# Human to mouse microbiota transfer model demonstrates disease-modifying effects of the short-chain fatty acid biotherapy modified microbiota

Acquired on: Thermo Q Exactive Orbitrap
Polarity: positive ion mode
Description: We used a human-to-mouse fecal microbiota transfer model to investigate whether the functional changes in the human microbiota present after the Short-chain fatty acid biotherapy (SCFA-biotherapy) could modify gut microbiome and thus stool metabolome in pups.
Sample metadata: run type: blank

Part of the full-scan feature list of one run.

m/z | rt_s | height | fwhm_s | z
102.0341 | 1333 | 2.3e5 | 4 | -
137.1038 | 1335 | 2.8e5 | 15 | -
177.1097 | 1335 | 9.2e4 | 17 | -
88.0756 | 1354 | 1.3e5 | 33 | -
100.1120 | 1358 | 1.2e5 | 25 | -
90.0916 | 1365 | 2.3e5 | 36 | -
212.0562 | 1366 | 2.0e5 | 22 | -
100.1119 | 1367 | 1.1e5 | 9 | -
89.1075 | 1368 | 4.0e5 | 82 | -
204.0878 | 1368 | 1.3e5 | 4 | -
212.1294 | 1371 | 2.9e5 | 23 | -
100.1120 | 1371 | 1.2e5 | 14 | -
100.1120 | 1384 | 1.1e5 | 11 | -
212.1310 | 1386 | 1.7e5 | 10 | -
212.0630 | 1389 | 2.7e5 | 4 | -
88.0756 | 1391 | 1.4e5 | 15 | -
111.0395 | 1394 | 2.0e5 | 8 | -
102.0341 | 1394 | 1.9e5 | 8 | -
122.5475 | 1394 | 1.4e5 | 34 | -
471.3777 | 1394 | 1.0e5 | 11 | -
100.1122 | 1397 | 1.1e5 | 63 | -
212.1773 | 1399 | 1.1e5 | 9 | -
212.0683 | 1402 | 1.4e5 | 15 | -
212.0561 | 1405 | 2.2e5 | 8 | -
88.0756 | 1405 | 1.2e5 | 6 | -
212.0137 | 1407 | 8.5e4 | 10 | -
167.1046 | 1408 | 9.1e4 | 22 | -
185.1106 | 1410 | 1.6e5 | 23 | -
185.1141 | 1411 | 1.7e5 | 20 | -
175.1196 | 1412 | 3.0e5 | 54 | -
229.1182 | 1412 | 1.4e5 | 15 | -
212.0622 | 1413 | 3.1e5 | 10 | -
212.0135 | 1420 | 9.5e4 | 6 | -
212.1771 | 1425 | 1.3e5 | 31 | -
212.0790 | 1426 | 3.7e5 | 43 | -
212.1297 | 1428 | 3.0e5 | 5 | -
212.0575 | 1434 | 1.8e5 | 5 | -
212.1289 | 1435 | 2.6e5 | 4 | -
88.0756 | 1440 | 1.2e5 | 35 | -
212.0627 | 1441 | 3.6e5 | 9 | -
212.1730 | 1446 | 1.1e5 | 20 | -
89.1075 | 1453 | 3.2e5 | 10 | -
212.0564 | 1453 | 1.8e5 | 13 | -
212.0138 | 1454 | 1.2e5 | 10 | -
88.0757 | 1457 | 1.5e5 | 46 | -
158.0969 | 1461 | 9.0e4 | 52 | -
102.0341 | 1462 | 3.6e5 | 5 | -
212.0615 | 1462 | 3.1e5 | 15 | -
212.1352 | 1462 | 2.6e5 | 9 | -
122.5474 | 1462 | 1.7e5 | 6 | -
111.0395 | 1462 | 1.7e5 | 6 | -
209.6197 | 1462 | 1.1e5 | 6 | -
90.5260 | 1466 | 1.2e5 | 9 | -
155.9823 | 1467 | 2.5e5 | 391 | -
102.0341 | 1467 | 2.2e5 | 6 | -
125.9866 | 1471 | 8.8e4 | 63 | -
102.0341 | 1476 | 2.5e5 | 4 | -
111.0394 | 1476 | 2.2e5 | 5 | -
94.0454 | 1476 | 1.1e5 | 6 | -
212.0106 | 1476 | 1.1e5 | 23 | -
212.1293 | 1480 | 3.9e5 | 10 | -
241.1552 | 1480 | 3.7e5 | 232 | -
212.0624 | 1485 | 3.4e5 | 5 | -
212.0682 | 1486 | 3.0e5 | 28 | -
261.1216 | 1488 | 8.9e4 | 128 | -
88.0756 | 1490 | 1.5e5 | 8 | -
212.1802 | 1491 | 1.0e5 | 10 | -
212.1232 | 1494 | 3.1e5 | 5 | -
103.0868 | 1494 | 1.1e5 | 4 | -
212.0188 | 1495 | 1.1e5 | 22 | -
256.1661 | 1502 | 1.7e5 | 216 | -
212.1339 | 1504 | 4.2e5 | 9 | -
212.0101 | 1504 | 1.1e5 | 22 | -
212.0514 | 1504 | 1.1e5 | 10 | -
88.0757 | 1506 | 1.6e5 | 30 | -
256.9764 | 1507 | 8.6e4 | 13 | -
212.0626 | 1508 | 2.7e5 | 14 | -
290.0890 | 1509 | 1.8e5 | 261 | -
89.1075 | 1510 | 3.4e5 | 57 | -
212.1756 | 1510 | 1.9e5 | 18 | -
212.0556 | 1516 | 4.1e5 | 12 | -
212.1124 | 1518 | 4.0e5 | 14 | -
122.5474 | 1520 | 9.0e4 | 46 | -
212.0617 | 1526 | 4.3e5 | 17 | -
212.1400 | 1527 | 1.5e5 | 12 | -
212.1815 | 1528 | 8.6e4 | 10 | -
300.7063 | 1533 | 1.3e5 | 32 | -
88.0758 | 1535 | 1.6e5 | 24 | -
212.0513 | 1540 | 1.1e5 | 8 | -
212.1290 | 1541 | 2.4e5 | 9 | -
212.0190 | 1543 | 1.3e5 | 24 | -
212.1233 | 1552 | 3.4e5 | 37 | -
307.2129 | 1553 | 9.8e4 | 16 | -
170.9261 | 1554 | 2.0e5 | 152 | -
212.0506 | 1560 | 8.6e4 | 7 | -
212.1352 | 1562 | 3.4e5 | 16 | -
212.1728 | 1562 | 1.2e5 | 20 | -
98.9949 | 1565 | 1.4e5 | 426 | -
212.0565 | 1566 | 3.7e5 | 15 | -
281.9218 | 1568 | 2.1e5 | 358 | -
